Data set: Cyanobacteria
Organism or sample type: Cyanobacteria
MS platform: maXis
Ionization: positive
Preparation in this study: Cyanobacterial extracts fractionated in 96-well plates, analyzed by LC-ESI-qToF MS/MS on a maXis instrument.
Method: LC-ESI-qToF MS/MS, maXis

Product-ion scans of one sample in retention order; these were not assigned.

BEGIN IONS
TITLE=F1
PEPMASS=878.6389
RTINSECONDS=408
878.633 999
133.085 250
302.176 209
127.148 201
862.604 201
338.967 197
227.146 192
256.010 192
353.278 192
460.895 192
694.285 184
392.263 180
598.451 180
277.094 176
875.560 176
321.243 172
804.861 172
311.112 168
579.431 168
838.069 168
147.998 164
397.122 164
END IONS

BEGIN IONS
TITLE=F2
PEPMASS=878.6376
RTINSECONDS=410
878.634 999
806.629 717
337.225 705
767.469 681
217.156 611
143.045 588
700.787 588
329.027 576
655.389 576
240.082 564
257.071 564
597.341 564
795.593 564
406.248 552
751.541 540
757.610 529
163.077 517
479.132 517
651.441 517
582.818 505
177.111 482
288.912 482
END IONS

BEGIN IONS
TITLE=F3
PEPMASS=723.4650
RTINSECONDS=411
723.464 999
721.501 508
679.428 191
721.175 155
721.276 153
396.991 90
371.074 88
661.409 85
139.029 83
686.430 79
303.104 77
336.152 77
194.077 76
680.426 76
423.213 74
588.839 74
720.208 74
226.945 72
483.398 72
288.131 70
320.060 70
458.079 70
END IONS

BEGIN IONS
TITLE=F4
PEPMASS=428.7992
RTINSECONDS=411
329.189 999
340.207 762
403.721 515
133.089 464
421.982 459
177.108 424
321.130 409
330.194 358
144.084 348
315.158 328
221.132 323
279.201 323
166.086 308
328.172 303
406.265 303
274.186 298
406.748 298
419.272 288
293.078 278
188.105 262
249.110 262
318.201 262
END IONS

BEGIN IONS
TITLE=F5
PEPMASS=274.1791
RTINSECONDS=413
274.180 999
233.066 132
183.077 89
161.065 73
145.018 67
181.162 60
189.044 51
143.019 45
171.147 44
189.072 44
107.135 43
172.141 40
182.073 40
237.221 40
238.104 40
168.148 39
111.083 38
139.050 38
215.058 38
252.162 38
226.744 36
153.067 36
END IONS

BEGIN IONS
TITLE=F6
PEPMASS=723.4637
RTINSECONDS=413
723.466 999
721.504 691
664.479 124
721.588 81
334.061 79
381.183 76
721.090 76
342.863 74
720.299 74
428.203 71
543.338 71
702.891 71
201.952 69
721.206 69
158.958 68
508.873 68
428.256 66
682.307 66
703.287 66
720.380 66
211.000 65
403.161 65
END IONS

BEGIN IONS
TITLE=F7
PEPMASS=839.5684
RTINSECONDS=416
839.566 999
619.451 134
413.283 108
230.092 103
101.042 97
248.217 97
447.652 97
447.260 95
472.789 92
282.273 90
363.112 88
390.153 88
751.505 88
780.242 88
123.129 86
367.208 83
548.691 83
791.204 83
226.947 79
298.159 79
597.171 77
822.676 77
END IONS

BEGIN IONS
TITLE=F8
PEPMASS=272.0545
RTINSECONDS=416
270.313 999
120.080 506
233.069 432
139.053 395
268.104 339
191.122 333
118.997 314
155.043 308
161.066 308
194.030 308
213.017 308
190.048 296
100.992 290
200.949 290
187.025 284
189.044 284
146.014 278
192.036 278
161.128 271
163.025 271
237.088 265
121.099 259
END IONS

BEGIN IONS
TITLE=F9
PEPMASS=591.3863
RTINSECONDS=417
591.386 999
589.428 802
233.066 116
588.350 95
210.102 84
547.362 78
589.352 57
415.285 56
555.059 49
503.331 49
318.204 43
340.210 43
588.408 43
551.151 43
555.819 43
408.120 42
189.043 40
554.173 40
313.211 39
391.262 38
136.116 37
384.247 37
END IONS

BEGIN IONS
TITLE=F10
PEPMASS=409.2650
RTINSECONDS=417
409.267 999
406.256 206
301.032 95
406.760 92
183.081 85
139.039 84
179.098 84
113.015 80
271.120 80
285.223 80
249.121 75
318.190 75
348.658 75
375.084 75
177.109 67
247.005 67
128.070 65
406.004 65
407.171 65
309.226 64
365.753 64
407.031 64
END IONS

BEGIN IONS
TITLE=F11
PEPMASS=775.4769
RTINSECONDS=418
707.490 999
708.495 456
775.486 156
773.562 119
709.490 92
318.207 79
659.044 71
180.943 66
374.232 66
277.210 61
109.105 59
315.282 57
183.213 56
551.393 56
131.083 55
199.159 55
208.136 55
307.011 55
710.043 55
175.099 53
204.039 53
402.419 53
END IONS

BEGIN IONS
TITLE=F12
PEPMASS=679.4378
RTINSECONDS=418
679.439 999
677.479 524
635.404 68
637.421 42
677.576 29
636.404 28
612.230 28
181.135 27
429.097 27
233.082 27
283.063 26
673.875 26
177.111 25
362.732 25
302.207 24
511.368 24
418.213 24
641.488 24
297.145 23
371.258 23
415.268 23
229.106 23
END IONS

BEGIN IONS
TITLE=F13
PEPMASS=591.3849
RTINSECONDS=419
589.428 999
591.387 627
189.048 68
548.342 66
176.149 45
311.723 43
547.350 43
427.713 40
362.233 38
452.216 37
371.143 36
206.961 35
313.272 35
145.015 33
270.923 33
492.167 32
520.377 32
210.107 31
284.212 31
472.391 31
572.148 31
588.414 31
END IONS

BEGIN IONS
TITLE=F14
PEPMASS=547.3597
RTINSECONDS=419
545.403 999
547.359 839
340.227 134
341.216 134
296.711 92
183.083 84
161.015 76
214.915 76
251.145 75
263.109 72
478.710 72
498.999 72
189.048 71
296.193 69
210.989 67
191.180 65
230.990 65
258.225 65
533.277 65
265.166 61
276.061 58
469.087 58
END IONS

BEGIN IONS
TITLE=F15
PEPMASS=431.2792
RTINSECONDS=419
431.280 999
311.293 170
329.685 150
312.300 102
337.171 96
375.014 91
424.730 84
424.170 82
429.699 79
231.126 75
399.326 75
177.162 71
428.276 71
428.770 71
313.310 68
365.247 68
158.963 67
344.217 67
392.764 67
232.013 65
429.316 65
272.275 62
END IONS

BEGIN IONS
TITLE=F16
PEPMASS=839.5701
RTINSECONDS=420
839.570 999
707.492 39
467.165 37
831.285 34
309.072 32
410.028 31
362.237 28
380.096 28
399.219 28
418.893 28
837.468 28
308.855 27
654.081 27
430.934 27
478.889 27
516.018 27
751.264 27
221.128 26
559.118 26
641.498 26
141.069 25
269.092 25
END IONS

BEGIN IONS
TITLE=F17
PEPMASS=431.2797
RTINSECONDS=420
431.278 999
311.294 297
329.190 222
429.314 115
254.144 91
410.673 87
374.953 80
159.003 78
232.135 78
170.071 77
329.683 77
265.088 75
428.834 75
362.919 72
163.003 69
221.993 69
357.017 69
155.102 68
132.087 65
394.256 65
51.913 63
199.131 63
END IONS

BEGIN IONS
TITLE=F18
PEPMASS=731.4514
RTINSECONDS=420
663.464 999
664.467 480
731.453 109
665.469 96
729.511 72
727.451 65
195.098 63
685.447 57
233.100 53
281.131 53
171.116 49
177.104 49
201.116 48
248.039 48
358.248 47
691.028 46
195.013 44
426.397 43
547.368 43
666.482 43
267.189 42
337.189 42
END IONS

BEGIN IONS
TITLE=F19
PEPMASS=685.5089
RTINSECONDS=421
619.440 999
685.505 327
620.441 324
183.215 269
683.434 187
133.084 177
682.444 152
221.135 150
235.042 113
599.057 110
635.400 106
637.426 103
503.306 99
177.117 93
265.161 90
681.444 88
199.109 87
295.139 84
208.099 81
621.456 81
269.004 79
285.146 78
END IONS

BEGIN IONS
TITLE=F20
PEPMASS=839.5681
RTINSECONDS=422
839.568 999
331.693 57
230.944 54
691.294 48
157.089 45
553.466 45
621.498 45
447.673 42
798.207 41
270.920 40
135.054 39
149.101 39
301.122 39
477.191 38
119.082 37
136.069 37
331.856 37
340.211 37
248.923 36
255.100 36
628.184 36
836.273 35
END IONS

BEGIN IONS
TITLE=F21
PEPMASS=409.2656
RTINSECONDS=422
409.267 999
406.768 196
265.159 130
296.207 118
133.087 116
172.099 116
221.145 108
155.097 102
102.065 100
199.128 100
319.199 94
386.744 92
183.075 90
177.112 84
298.947 84
307.158 79
381.344 79
383.697 79
343.043 75
241.126 73
301.139 71
406.261 69
END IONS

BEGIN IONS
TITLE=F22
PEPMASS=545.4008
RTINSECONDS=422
545.400 999
543.385 99
108.054 71
480.482 71
210.122 65
340.218 65
538.663 64
121.095 56
319.128 56
152.071 55
190.061 55
415.182 55
498.489 54
505.198 54
542.213 54
269.210 53
111.077 52
214.117 52
482.729 52
340.310 50
471.980 49
284.048 48
END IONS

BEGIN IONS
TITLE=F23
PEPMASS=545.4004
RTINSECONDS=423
545.400 999
498.488 72
504.214 57
165.081 54
543.370 49
484.374 49
506.241 47
414.100 45
480.491 44
525.638 44
418.265 43
274.084 42
235.128 41
238.958 41
340.706 41
96.079 40
220.096 40
543.431 40
225.087 39
458.134 39
507.742 38
253.209 37
END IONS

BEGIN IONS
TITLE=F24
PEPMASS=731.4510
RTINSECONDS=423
663.468 999
133.084 433
507.365 370
547.341 255
315.291 182
427.408 180
664.468 180
313.272 167
508.358 148
729.529 148
556.203 127
223.219 119
318.193 119
221.136 115
328.172 115
538.663 115
449.047 113
485.378 111
621.786 111
131.071 109
287.166 109
340.196 109
END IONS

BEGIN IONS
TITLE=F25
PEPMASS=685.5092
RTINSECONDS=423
619.436 999
620.437 673
683.438 192
503.299 135
682.415 97
681.436 92
406.112 89
368.262 83
382.147 83
536.171 83
349.067 80
558.708 80
504.324 79
237.067 77
673.348 77
116.061 76
551.819 74
559.734 74
177.113 73
509.600 73
621.427 73
295.132 70
END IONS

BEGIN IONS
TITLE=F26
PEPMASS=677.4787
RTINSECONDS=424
677.477 999
635.411 268
675.377 88
135.048 78
139.020 78
638.301 78
146.084 77
357.190 77
233.066 75
288.128 75
311.302 75
355.256 74
291.237 69
403.153 69
332.114 68
162.060 66
304.224 66
315.141 65
636.413 65
347.103 63
669.774 63
675.736 63
END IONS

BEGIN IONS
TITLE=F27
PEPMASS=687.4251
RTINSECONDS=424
619.439 999
620.443 526
133.082 131
177.109 117
621.449 111
221.138 107
183.210 91
503.300 89
619.054 83
621.528 83
215.111 80
685.516 79
131.071 76
239.089 75
419.085 75
352.975 73
409.238 73
517.362 73
685.146 72
684.347 70
685.406 70
459.276 68
END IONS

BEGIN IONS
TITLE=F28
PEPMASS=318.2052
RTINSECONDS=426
318.206 999
281.046 174
183.081 162
185.092 131
191.064 129
227.062 125
283.048 124
282.055 117
236.947 105
122.943 103
227.101 103
287.199 103
293.899 100
161.063 98
289.025 98
236.081 96
274.117 96
175.112 91
215.958 91
178.058 89
245.014 89
291.034 89
END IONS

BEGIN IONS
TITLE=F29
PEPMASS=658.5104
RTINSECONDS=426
658.507 999
122.058 457
641.470 409
642.479 338
407.778 281
656.073 262
655.348 243
133.087 238
355.162 238
415.267 238
265.163 233
655.105 233
79.067 228
302.100 228
162.991 219
240.024 219
566.260 219
653.815 219
226.954 214
264.279 209
296.192 209
577.368 209
END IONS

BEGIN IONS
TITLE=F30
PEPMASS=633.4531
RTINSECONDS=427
633.453 999
591.383 103
547.348 74
202.029 73
296.694 65
387.872 62
616.146 62
235.110 61
494.240 61
430.927 60
630.811 60
379.088 58
132.083 57
631.438 57
234.076 56
553.213 56
445.339 53
458.659 53
500.823 53
348.101 52
451.149 52
295.201 51
END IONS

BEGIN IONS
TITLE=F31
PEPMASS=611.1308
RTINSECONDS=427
311.105 999
611.130 649
313.105 371
312.112 338
133.086 191
597.452 190
608.148 162
265.172 148
177.112 141
609.146 116
609.258 110
131.085 105
156.041 100
565.101 100
275.134 98
347.088 97
371.231 97
334.741 93
598.465 91
190.119 90
415.284 90
148.111 88
END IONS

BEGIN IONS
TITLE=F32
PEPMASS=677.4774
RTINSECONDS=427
677.479 999
663.279 95
675.111 92
299.160 88
345.144 84
276.131 83
287.146 83
579.532 83
673.230 80
583.381 78
602.924 75
226.960 73
249.149 73
276.160 69
582.458 69
163.146 67
248.202 67
363.167 67
366.899 67
374.171 67
432.079 67
619.896 67
END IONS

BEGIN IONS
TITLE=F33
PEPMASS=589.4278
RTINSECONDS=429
589.428 999
587.222 62
587.412 49
547.345 38
586.205 31
337.268 27
362.934 25
551.870 22
587.115 22
300.266 21
343.117 20
402.135 20
570.345 20
572.372 20
347.195 20
111.115 19
548.373 19
541.109 19
384.181 18
157.037 18
401.293 17
442.705 17
END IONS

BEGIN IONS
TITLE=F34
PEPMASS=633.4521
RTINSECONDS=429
633.455 999
591.380 122
105.065 69
631.451 64
565.228 62
516.868 57
294.176 54
357.886 53
224.046 52
631.413 52
161.022 51
283.103 49
473.239 49
457.164 48
563.276 48
190.114 47
273.116 47
306.081 47
260.198 46
324.068 46
623.847 46
631.239 46
END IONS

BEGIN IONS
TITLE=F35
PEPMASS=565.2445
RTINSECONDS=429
565.244 999
311.106 314
562.426 137
537.250 123
535.237 108
507.236 102
371.222 100
421.212 100
262.212 98
521.999 98
523.226 97
536.229 95
90.977 93
362.726 93
538.307 91
239.146 89
492.260 89
528.292 89
457.883 87
463.215 85
179.127 84
286.250 84
END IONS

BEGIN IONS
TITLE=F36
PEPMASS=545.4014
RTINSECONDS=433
545.401 999
206.187 128
543.388 100
480.479 98
276.200 86
527.003 83
480.946 78
489.483 78
510.207 73
535.162 73
153.064 72
479.189 72
514.775 72
291.217 70
437.224 70
507.490 70
209.148 69
292.186 69
366.034 69
438.415 69
461.266 69
498.501 67
END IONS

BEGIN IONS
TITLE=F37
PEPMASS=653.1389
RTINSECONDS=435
653.140 999
651.124 961
311.107 469
313.106 442
650.121 329
347.080 315
619.169 248
618.179 242
617.174 234
180.141 151
314.106 151
348.084 151
355.195 143
621.169 143
143.042 137
160.124 137
166.038 137
226.960 137
309.100 137
175.136 135
189.026 132
277.140 132
END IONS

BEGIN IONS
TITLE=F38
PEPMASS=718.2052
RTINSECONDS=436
718.206 999
295.135 701
716.203 544
297.131 457
348.162 377
350.157 340
296.139 269
149.132 218
644.177 211
674.209 180
642.184 149
589.169 130
386.128 125
640.201 115
351.158 112
517.212 110
592.165 104
675.203 96
129.046 94
128.081 90
646.180 90
715.118 87
END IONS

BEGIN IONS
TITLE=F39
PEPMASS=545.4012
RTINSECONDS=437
545.400 999
543.342 125
527.478 105
498.490 97
308.048 90
543.087 88
322.314 87
326.102 85
510.508 85
273.182 83
467.192 82
489.497 82
206.189 77
320.894 75
357.781 75
461.258 75
487.322 73
490.790 73
542.860 73
473.438 72
496.122 72
395.893 70
END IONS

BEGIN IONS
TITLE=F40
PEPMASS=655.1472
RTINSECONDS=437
655.142 999
311.110 501
653.138 421
349.078 385
347.079 359
652.129 275
620.203 187
348.092 180
653.444 178
313.106 166
351.077 155
141.070 152
617.167 148
350.083 137
113.015 135
619.165 120
316.141 116
169.081 110
189.039 107
280.043 99
553.419 99
156.085 97
END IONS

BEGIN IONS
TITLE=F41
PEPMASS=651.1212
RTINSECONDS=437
651.112 999
649.085 744
311.109 542
648.100 395
313.107 306
349.072 287
649.440 279
647.422 263
648.412 260
647.067 236
615.156 231
649.319 228
619.165 207
347.070 201
136.014 185
348.066 158
351.097 153
111.054 148
268.978 145
90.061 142
311.150 140
166.033 137
END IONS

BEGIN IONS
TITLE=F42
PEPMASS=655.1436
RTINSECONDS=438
655.147 999
653.127 788
311.109 327
347.077 285
349.080 215
652.122 215
345.068 197
313.115 178
350.075 155
651.101 143
314.101 128
653.256 120
199.997 118
617.187 114
348.080 110
349.015 110
580.236 110
315.103 106
619.175 106
351.099 105
356.089 105
351.073 103
END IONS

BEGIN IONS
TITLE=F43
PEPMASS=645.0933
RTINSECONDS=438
311.107 999
575.409 891
645.099 833
345.066 760
347.063 468
576.443 378
643.117 360
170.097 324
577.416 320
576.397 292
346.069 279
145.068 274
641.405 261
202.054 252
577.169 243
585.414 239
520.730 234
331.186 230
177.048 225
127.013 220
194.116 220
237.030 220
END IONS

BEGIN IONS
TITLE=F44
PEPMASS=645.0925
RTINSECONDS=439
345.064 999
645.092 873
311.107 609
347.064 565
575.410 351
313.097 327
346.072 228
607.114 192
163.031 184
312.114 181
576.417 173
195.119 151
257.253 151
375.311 151
231.086 148
129.063 145
304.808 145
582.866 143
132.962 140
155.087 137
160.989 137
206.961 137
END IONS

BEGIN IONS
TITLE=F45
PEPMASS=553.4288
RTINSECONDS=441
551.264 999
371.229 206
551.365 191
177.113 180
463.216 148
533.289 147
265.162 140
133.086 129
433.234 120
509.402 106
449.190 101
462.229 100
464.214 98
553.429 92
271.260 85
487.085 81
529.519 77
310.203 75
527.478 73
141.180 70
296.203 70
359.152 67
END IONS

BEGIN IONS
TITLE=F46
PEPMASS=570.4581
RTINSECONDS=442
570.456 999
553.423 741
507.150 556
554.447 532
411.189 475
534.202 443
348.097 411
477.239 411
501.332 411
133.089 395
259.977 395
353.124 387
439.219 387
537.144 387
284.299 379
251.975 370
109.099 362
230.195 362
548.201 362
236.130 354
264.168 354
354.247 354
END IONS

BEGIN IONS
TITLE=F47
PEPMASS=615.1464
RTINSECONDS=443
311.108 999
615.146 729
313.102 558
613.143 374
275.129 162
312.110 152
347.073 138
253.225 110
590.807 108
570.801 106
113.016 102
610.846 102
583.198 100
151.044 98
307.077 98
374.806 94
613.285 94
98.998 92
175.054 92
222.122 92
289.162 92
373.839 92
END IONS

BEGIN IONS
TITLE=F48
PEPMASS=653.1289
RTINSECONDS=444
653.130 999
651.114 996
311.105 323
347.067 258
650.092 208
313.109 199
345.068 195
649.091 190
94.065 152
649.186 135
350.063 133
229.073 126
619.171 126
348.068 124
617.145 117
351.066 108
315.201 102
317.138 100
388.013 99
136.132 97
160.117 93
190.056 93
END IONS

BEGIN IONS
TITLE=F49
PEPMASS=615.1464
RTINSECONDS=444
311.107 999
615.146 496
313.104 281
613.150 281
312.108 152
345.070 112
347.067 101
581.206 95
613.334 85
541.229 80
309.219 77
266.126 76
369.278 71
488.100 71
521.625 70
173.119 68
170.097 67
178.050 67
287.250 67
316.138 66
612.126 66
273.113 65
END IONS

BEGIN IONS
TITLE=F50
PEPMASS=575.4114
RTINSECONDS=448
575.412 999
573.169 391
281.139 366
279.139 342
501.209 271
537.192 210
499.218 201
502.216 201
539.181 147
573.313 130
572.169 124
277.691 112
398.702 110
496.215 108
538.198 100
107.971 96
162.991 96
279.212 94
381.225 94
500.207 94
280.145 90
351.246 90
END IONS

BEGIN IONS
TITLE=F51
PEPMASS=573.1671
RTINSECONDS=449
573.167 999
571.170 548
279.138 292
537.187 280
501.214 214
500.222 200
499.215 142
539.188 126
281.135 112
570.540 87
502.220 81
420.842 80
570.429 76
570.313 74
536.231 68
571.539 68
455.374 67
570.973 67
571.338 66
362.081 61
155.087 59
570.093 56
END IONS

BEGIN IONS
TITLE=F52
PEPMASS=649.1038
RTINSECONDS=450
649.112 999
647.469 980
647.104 522
311.103 360
181.099 299
346.076 290
139.033 280
615.155 280
313.105 270
347.075 229
482.187 223
193.101 220
108.960 207
317.144 194
431.128 185
454.355 185
132.076 175
150.029 169
107.088 165
210.132 165
143.085 159
148.094 159
END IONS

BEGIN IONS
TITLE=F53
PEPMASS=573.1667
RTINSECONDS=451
573.170 999
571.172 613
499.216 221
279.140 217
501.212 191
535.199 124
503.214 103
281.136 89
539.193 84
538.190 80
537.193 72
570.305 52
500.228 51
273.909 50
502.205 48
571.406 47
395.389 44
420.201 43
461.065 42
435.473 41
330.701 40
524.156 40
END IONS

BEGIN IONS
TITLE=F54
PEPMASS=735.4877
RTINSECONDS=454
735.486 999
732.895 148
426.419 146
428.413 144
732.472 124
400.386 122
409.154 108
265.137 102
324.143 97
572.405 95
625.220 93
493.376 91
530.096 91
255.170 89
493.227 89
199.966 87
267.146 87
313.272 87
364.186 87
545.456 87
99.026 85
538.302 85
END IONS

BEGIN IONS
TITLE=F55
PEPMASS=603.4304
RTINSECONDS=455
603.435 999
282.284 173
601.559 148
600.552 131
601.117 125
201.167 122
489.147 122
261.117 118
600.746 103
442.743 101
601.252 101
567.160 99
575.285 99
600.405 99
185.076 95
264.270 93
264.968 93
465.121 93
535.245 93
568.170 93
252.158 91
426.335 91
END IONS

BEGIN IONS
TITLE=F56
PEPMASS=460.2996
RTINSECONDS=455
460.299 999
449.814 90
351.200 80
457.289 65
155.144 59
458.305 59
458.354 54
449.305 51
362.695 38
384.739 37
450.853 36
457.252 36
349.164 35
457.444 35
457.803 34
458.251 34
414.655 33
407.191 33
142.921 32
341.203 31
358.120 31
144.075 31
END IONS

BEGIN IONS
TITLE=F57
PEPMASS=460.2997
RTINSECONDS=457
460.301 999
458.314 105
449.309 74
457.781 69
457.359 59
353.236 47
457.299 46
188.104 43
232.134 41
351.204 40
166.090 40
400.233 39
430.339 39
449.797 39
436.995 38
223.065 37
381.175 37
141.045 37
254.144 37
329.179 37
351.693 37
433.130 37
END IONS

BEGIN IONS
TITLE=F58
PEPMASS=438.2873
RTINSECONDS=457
438.285 999
436.668 130
427.305 94
306.314 93
177.109 81
298.163 81
379.285 81
268.299 78
331.226 77
379.083 77
283.143 75
133.066 74
173.009 74
435.677 74
329.188 72
365.148 72
130.077 69
400.190 68
407.179 68
436.073 68
144.082 66
376.221 66
END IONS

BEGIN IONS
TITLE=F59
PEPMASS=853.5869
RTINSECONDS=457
853.585 999
387.272 110
415.296 105
194.996 103
365.197 103
813.568 103
813.840 101
226.950 95
481.256 93
158.965 91
301.143 89
170.076 86
193.123 86
275.067 86
595.222 86
781.504 86
677.450 84
782.222 84
849.458 84
678.797 82
192.185 80
626.439 80
END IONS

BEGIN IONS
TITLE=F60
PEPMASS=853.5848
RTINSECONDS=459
853.585 999
809.031 79
808.006 74
805.758 67
851.512 65
851.463 60
167.092 59
133.997 56
810.011 56
325.276 54
220.090 53
243.940 53
514.103 53
686.206 53
294.128 52
132.985 50
138.907 50
226.955 50
365.110 50
408.120 50
469.139 50
487.370 49
END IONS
